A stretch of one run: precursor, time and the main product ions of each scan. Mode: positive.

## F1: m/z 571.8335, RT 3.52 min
(87.044; 13) (89.058; 66) (90.062; 6)
(113.054; 6) (124.076; 6) (133.085; 100)
(144.075; 10) (147.081; 5) (166.090; 21)
(175.095; 6) (177.111; 52) (188.102; 31)
(199.124; 8) (208.142; 6) (210.116; 31)
(219.120; 9) (221.141; 21) (232.130; 24)
(243.151; 9) (254.139; 7) (265.164; 10)
(266.172; 6) (276.156; 11) (283.173; 7)
(287.127; 6) (560.341; 8) (568.853; 8)
(571.840; 7)

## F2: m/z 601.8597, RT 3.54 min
(89.058; 48) (133.085; 63) (144.078; 9)
(166.091; 24) (177.113; 16) (178.117; 8)
(188.103; 22) (199.126; 7) (210.117; 9)
(221.138; 13) (223.155; 5) (232.129; 11)
(254.142; 15) (265.172; 5) (276.153; 11)
(298.172; 6) (376.202; 5) (505.306; 7)
(582.364; 8) (590.876; 12) (591.367; 21)
(593.351; 50) (593.848; 29) (594.361; 6)
(599.385; 29) (599.887; 17) (600.308; 8)
(601.864; 100)

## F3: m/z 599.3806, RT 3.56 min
(80.054; 19) (89.059; 100) (103.039; 14)
(131.069; 16) (133.086; 55) (135.099; 11)
(144.075; 14) (155.098; 11) (166.093; 14)
(177.111; 44) (188.103; 28) (199.122; 12)
(210.118; 16) (232.129; 14) (243.152; 13)
(254.138; 14) (297.159; 12) (298.167; 14)
(349.181; 14) (582.362; 17) (590.870; 50)
(591.370; 24) (591.875; 16) (593.346; 47)
(593.848; 33) (596.317; 12) (597.322; 30)
(599.381; 36)

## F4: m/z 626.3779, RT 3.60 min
(89.058; 13) (117.087; 3) (124.081; 3)
(133.084; 12) (155.100; 5) (177.111; 11)
(210.116; 4) (221.138; 5) (245.935; 7)
(247.932; 3) (265.165; 4) (267.946; 3)
(269.940; 2) (289.945; 3) (329.961; 2)
(331.954; 5) (332.954; 2) (393.972; 3)
(415.972; 3) (541.009; 7) (615.375; 5)
(622.036; 5) (623.031; 100) (623.843; 3)
(623.877; 6) (624.035; 23) (624.373; 6)
(624.876; 5)

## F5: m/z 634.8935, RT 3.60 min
(80.053; 20) (87.041; 19) (89.059; 91)
(117.090; 19) (124.080; 11) (131.067; 12)
(133.085; 100) (134.086; 15) (177.112; 47)
(188.100; 37) (193.053; 12) (210.119; 18)
(221.147; 22) (265.160; 19) (287.684; 10)
(295.693; 13) (309.202; 11) (317.706; 10)
(432.170; 9) (508.225; 11) (574.231; 10)
(582.386; 10) (617.375; 9) (626.389; 17)
(630.358; 9) (631.041; 9) (633.340; 20)
(634.895; 30)

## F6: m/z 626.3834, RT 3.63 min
(89.059; 9) (102.066; 3) (124.080; 3)
(133.084; 5) (177.111; 12) (221.133; 3)
(227.927; 4) (229.924; 2) (244.931; 2)
(247.930; 5) (248.916; 3) (265.166; 4)
(267.937; 3) (274.935; 2) (287.948; 3)
(289.948; 4) (331.953; 3) (351.964; 5)
(352.944; 2) (394.968; 3) (415.970; 3)
(476.994; 4) (478.993; 3) (541.008; 6)
(559.020; 5) (622.029; 9) (623.032; 100)
(624.032; 38)

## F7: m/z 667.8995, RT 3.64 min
(87.044; 9) (89.058; 24) (124.083; 11)
(133.084; 35) (166.090; 11) (175.095; 11)
(177.111; 17) (188.104; 16) (193.054; 8)
(215.123; 8) (221.141; 10) (265.161; 10)
(276.153; 7) (353.209; 10) (362.243; 7)
(441.253; 7) (569.198; 9) (611.338; 8)
(622.029; 8) (639.887; 8) (648.884; 8)
(656.916; 32) (657.398; 13) (659.374; 11)
(659.892; 26) (665.428; 55) (665.926; 30)
(667.899; 100)

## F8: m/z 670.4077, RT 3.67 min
(80.055; 16) (87.042; 10) (89.058; 68)
(117.089; 11) (119.084; 10) (124.078; 15)
(127.014; 15) (133.086; 100) (161.120; 13)
(168.108; 12) (177.112; 43) (186.118; 19)
(199.124; 40) (205.142; 10) (207.054; 10)
(217.107; 10) (221.135; 34) (243.149; 32)
(265.166; 24) (282.058; 10) (283.086; 10)
(482.240; 11) (622.030; 12) (633.230; 11)
(667.410; 14) (667.900; 28) (668.397; 19)
(668.899; 16)

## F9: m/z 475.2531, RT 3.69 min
(80.053; 4) (89.057; 16) (105.068; 4)
(124.077; 5) (133.076; 5) (144.074; 5)
(155.096; 4) (175.089; 6) (177.112; 7)
(188.105; 6) (221.119; 4) (221.134; 3)
(225.782; 4) (248.804; 4) (263.137; 4)
(276.158; 6) (279.165; 4) (285.844; 6)
(329.057; 4) (371.693; 4) (389.121; 4)
(411.226; 3) (421.479; 3) (447.919; 4)
(452.936; 4) (472.579; 4) (473.266; 4)
(475.251; 100)

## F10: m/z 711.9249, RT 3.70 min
(89.060; 44) (131.063; 21) (133.084; 100)
(141.030; 22) (166.090; 20) (177.113; 34)
(188.107; 16) (216.096; 15) (243.150; 18)
(299.197; 14) (307.085; 18) (369.159; 15)
(422.222; 14) (429.081; 14) (447.182; 24)
(455.054; 15) (539.274; 15) (670.077; 17)
(681.635; 20) (701.435; 28) (701.961; 28)
(703.401; 24) (704.434; 21) (708.457; 17)
(709.191; 37) (709.446; 89) (709.958; 57)
(711.919; 55)

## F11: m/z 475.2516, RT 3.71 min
(80.055; 12) (89.059; 57) (102.068; 6)
(116.994; 5) (117.092; 4) (124.079; 24)
(133.084; 49) (155.100; 9) (156.093; 7)
(161.111; 4) (168.106; 7) (177.111; 10)
(191.027; 3) (199.131; 13) (199.800; 3)
(210.110; 5) (219.102; 4) (221.139; 5)
(222.018; 4) (243.140; 4) (276.153; 3)
(296.170; 5) (348.138; 3) (366.114; 4)
(375.744; 3) (397.234; 3) (431.228; 6)
(475.252; 100)

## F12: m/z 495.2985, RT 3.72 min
(89.060; 20) (133.082; 13) (144.077; 9)
(147.038; 6) (159.124; 6) (166.090; 6)
(177.112; 13) (187.115; 4) (188.105; 21)
(210.124; 4) (223.121; 5) (232.129; 6)
(243.135; 5) (253.774; 4) (276.160; 6)
(324.144; 4) (338.862; 7) (377.249; 4)
(395.214; 5) (396.329; 45) (397.332; 32)
(404.206; 5) (414.335; 100) (415.344; 26)
(469.268; 5) (482.292; 4) (484.277; 5)
(495.296; 18)

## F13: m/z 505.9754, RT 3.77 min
(80.055; 9) (87.043; 16) (89.058; 99)
(90.063; 9) (102.066; 39) (107.066; 20)
(124.080; 16) (133.085; 78) (146.093; 22)
(155.064; 13) (155.101; 27) (168.105; 13)
(174.111; 9) (175.095; 14) (177.113; 100)
(199.120; 12) (209.078; 10) (209.106; 13)
(213.143; 10) (221.131; 16) (274.077; 11)
(309.186; 11) (310.192; 9) (425.180; 9)
(486.208; 9) (503.292; 16) (504.257; 9)
(504.312; 10)

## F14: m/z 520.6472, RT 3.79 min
(80.054; 16) (87.045; 25) (89.059; 85)
(102.067; 20) (117.092; 11) (128.134; 13)
(133.085; 100) (134.087; 12) (144.078; 16)
(146.093; 10) (148.060; 12) (155.098; 38)
(157.063; 11) (177.111; 78) (188.102; 11)
(198.109; 12) (199.126; 19) (203.113; 16)
(213.172; 11) (221.135; 42) (235.790; 12)
(254.141; 19) (265.170; 10) (420.903; 11)
(462.230; 11) (463.273; 19) (481.274; 13)
(518.299; 16)

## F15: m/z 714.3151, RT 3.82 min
(102.059; 8) (133.088; 8) (154.082; 11)
(182.081; 8) (201.046; 7) (273.198; 11)
(290.031; 7) (297.158; 7) (299.068; 20)
(300.118; 8) (300.171; 9) (305.359; 7)
(317.145; 7) (330.218; 8) (332.152; 7)
(342.187; 9) (350.066; 9) (360.193; 8)
(390.204; 9) (423.828; 8) (451.142; 7)
(465.157; 9) (466.174; 15) (481.245; 9)
(554.256; 7) (561.194; 9) (711.337; 8)
(714.313; 100)

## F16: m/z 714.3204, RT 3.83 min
(121.104; 9) (124.081; 9) (146.062; 8)
(166.084; 11) (169.792; 9) (220.125; 7)
(245.118; 8) (285.174; 7) (290.944; 8)
(292.173; 11) (299.068; 26) (300.071; 9)
(360.138; 8) (384.194; 7) (386.207; 14)
(392.119; 10) (399.228; 8) (450.671; 9)
(466.169; 45) (500.206; 9) (509.279; 8)
(560.237; 7) (630.593; 8) (667.201; 7)
(711.158; 7) (711.460; 7) (711.573; 10)
(714.317; 100)

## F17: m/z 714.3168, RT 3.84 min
(79.044; 9) (80.054; 10) (81.036; 6)
(89.060; 7) (148.076; 19) (149.100; 8)
(217.100; 6) (233.118; 7) (251.079; 8)
(255.080; 11) (256.142; 7) (259.076; 6)
(289.149; 7) (298.160; 6) (299.065; 6)
(300.065; 9) (357.163; 8) (386.210; 11)
(420.235; 7) (574.096; 7) (592.243; 8)
(606.012; 7) (620.915; 8) (621.863; 8)
(627.376; 8) (657.350; 7) (711.432; 7)
(714.316; 100)

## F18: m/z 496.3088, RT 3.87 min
(89.061; 8) (126.020; 16) (126.110; 6)
(133.088; 5) (134.098; 8) (143.101; 5)
(147.119; 6) (160.123; 6) (161.133; 13)
(164.140; 6) (189.112; 5) (194.080; 6)
(199.142; 4) (201.161; 6) (255.212; 8)
(256.224; 6) (277.078; 7) (353.182; 6)
(354.174; 8) (380.331; 16) (397.256; 7)
(398.339; 45) (399.342; 17) (416.349; 21)
(417.357; 6) (479.246; 6) (480.284; 7)
(496.310; 100)

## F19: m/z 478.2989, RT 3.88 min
(177.113; 2) (358.152; 2) (359.153; 4)
(380.333; 76) (381.337; 20) (382.342; 5)
(398.342; 28) (399.343; 11) (443.276; 2)
(478.300; 100)

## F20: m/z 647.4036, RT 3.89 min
(89.059; 9) (99.086; 5) (133.085; 16)
(177.110; 5) (179.107; 5) (197.118; 5)
(215.128; 100) (216.129; 27) (241.147; 13)
(242.152; 4) (259.155; 20) (260.157; 4)
(303.184; 20) (347.202; 11) (356.176; 4)
(371.224; 4) (436.258; 4) (456.232; 4)
(481.267; 4) (584.223; 4) (601.061; 4)
(608.284; 4) (611.369; 14) (629.373; 16)
(630.371; 4) (644.009; 13) (644.449; 7)
(647.404; 34)

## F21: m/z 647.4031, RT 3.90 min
(89.059; 13) (118.922; 5) (133.084; 16)
(146.111; 5) (215.127; 100) (215.190; 4)
(217.135; 7) (239.169; 5) (241.147; 5)
(246.961; 4) (259.148; 12) (290.173; 5)
(299.202; 4) (303.180; 18) (304.178; 5)
(347.208; 12) (352.199; 4) (391.245; 6)
(509.232; 6) (535.591; 5) (569.295; 5)
(610.282; 6) (629.378; 10) (630.399; 4)
(644.335; 5) (645.299; 5) (645.404; 5)
(647.398; 27)

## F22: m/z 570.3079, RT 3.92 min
(83.086; 8) (133.086; 9) (145.102; 14)
(147.113; 14) (159.113; 9) (199.119; 8)
(229.138; 9) (229.195; 10) (255.210; 31)
(365.284; 8) (368.182; 7) (394.307; 16)
(395.326; 8) (412.319; 36) (413.325; 20)
(430.332; 11) (431.341; 9) (454.332; 11)
(472.348; 10) (492.286; 7) (493.285; 10)
(510.291; 35) (511.287; 10) (536.281; 7)
(552.305; 8) (567.398; 9) (568.392; 10)
(570.311; 100)

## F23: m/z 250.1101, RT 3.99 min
(134.049; 17) (139.007; 7) (148.090; 5)
(166.021; 8) (178.076; 9) (181.065; 6)
(182.048; 100) (183.057; 8) (194.046; 8)
(198.090; 10) (200.860; 9) (202.853; 5)
(203.919; 6) (205.107; 5) (205.225; 6)
(248.199; 7) (250.113; 83)

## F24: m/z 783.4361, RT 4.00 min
(89.057; 4) (147.116; 4) (171.145; 4)
(177.108; 3) (215.132; 7) (216.138; 6)
(239.167; 3) (260.158; 7) (303.180; 5)
(319.246; 3) (351.218; 5) (369.063; 3)
(377.193; 3) (379.161; 5) (381.263; 4)
(383.145; 3) (383.197; 4) (383.269; 3)
(391.168; 4) (427.252; 11) (465.220; 4)
(507.275; 5) (643.267; 4) (713.183; 3)
(715.718; 4) (779.486; 6) (780.482; 6)
(783.435; 100)

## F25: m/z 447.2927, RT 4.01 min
(79.051; 3) (105.069; 4) (128.065; 3)
(143.065; 2) (147.081; 5) (149.027; 4)
(173.093; 5) (180.096; 3) (193.048; 4)
(213.125; 2) (237.070; 4) (242.275; 2)
(243.030; 3) (253.157; 3) (262.200; 3)
(347.972; 3) (373.245; 2) (392.265; 2)
(405.208; 2) (409.260; 2) (426.324; 3)
(428.314; 18) (429.319; 6) (430.327; 3)
(445.211; 3) (445.432; 3) (445.741; 3)
(447.294; 100)

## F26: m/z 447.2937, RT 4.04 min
(125.098; 3) (128.068; 3) (131.082; 2)
(144.085; 2) (158.117; 2) (163.078; 2)
(165.090; 2) (166.092; 3) (187.112; 2)
(193.048; 2) (211.886; 3) (282.152; 2)
(291.083; 2) (303.165; 2) (330.145; 2)
(330.202; 2) (339.229; 2) (353.175; 2)
(403.208; 2) (411.223; 2) (415.282; 2)
(427.319; 2) (427.741; 2) (428.313; 12)
(429.308; 4) (431.294; 2) (445.222; 5)
(447.293; 100)

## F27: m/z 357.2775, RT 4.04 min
(81.069; 39) (107.086; 14) (109.101; 17)
(114.067; 13) (119.081; 19) (120.086; 13)
(132.057; 13) (145.048; 15) (159.108; 18)
(171.081; 30) (173.093; 41) (177.128; 13)
(185.123; 20) (187.022; 15) (195.128; 16)
(199.147; 15) (213.167; 13) (218.205; 14)
(223.111; 13) (247.164; 19) (275.204; 27)
(288.923; 15) (301.213; 15) (354.264; 14)
(355.092; 17) (355.164; 17) (355.256; 37)
(357.281; 100)

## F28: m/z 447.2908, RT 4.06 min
(85.068; 6) (117.067; 3) (125.097; 5)
(133.089; 9) (147.079; 5) (149.021; 7)
(172.109; 3) (173.098; 4) (185.094; 3)
(187.153; 5) (193.055; 6) (198.125; 5)
(205.071; 4) (215.128; 4) (256.089; 4)
(273.150; 4) (280.239; 3) (281.229; 7)
(313.222; 4) (329.137; 3) (373.243; 4)
(386.070; 3) (403.142; 3) (428.315; 24)
(429.317; 7) (434.234; 4) (445.249; 4)
(447.294; 100)

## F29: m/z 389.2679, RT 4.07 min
(125.097; 6) (133.099; 8) (143.083; 9)
(145.065; 6) (159.097; 5) (159.122; 11)
(171.117; 6) (175.111; 7) (223.147; 9)
(227.144; 13) (229.158; 12) (245.154; 8)
(249.162; 6) (253.196; 5) (287.197; 5)
(293.197; 9) (311.199; 10) (325.257; 6)
(335.231; 22) (351.230; 20) (353.248; 32)
(354.255; 14) (369.244; 15) (371.259; 54)
(372.262; 12) (373.270; 12) (387.232; 6)
(389.269; 100)

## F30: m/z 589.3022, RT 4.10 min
(199.136; 15) (227.118; 6) (299.137; 13)
(301.150; 5) (318.159; 5) (333.182; 22)
(334.193; 6) (343.165; 11) (346.190; 35)
(347.193; 16) (348.202; 22) (349.213; 4)
(388.204; 4) (390.183; 5) (392.200; 7)
(393.199; 5) (404.198; 7) (405.198; 5)
(406.212; 16) (407.214; 8) (421.233; 19)
(447.204; 10) (464.218; 61) (465.227; 38)
(466.233; 24) (586.383; 9) (587.389; 5)
(589.303; 100)

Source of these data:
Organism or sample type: Homo sapiens
Instrument: maXis
Preparation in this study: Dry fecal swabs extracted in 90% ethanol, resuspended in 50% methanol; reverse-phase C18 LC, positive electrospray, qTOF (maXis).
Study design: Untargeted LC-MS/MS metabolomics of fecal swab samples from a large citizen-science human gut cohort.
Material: feces
Extract: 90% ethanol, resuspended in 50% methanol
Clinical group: unhealthy (not otherwise specified)
Data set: AmericanGut3K dataset
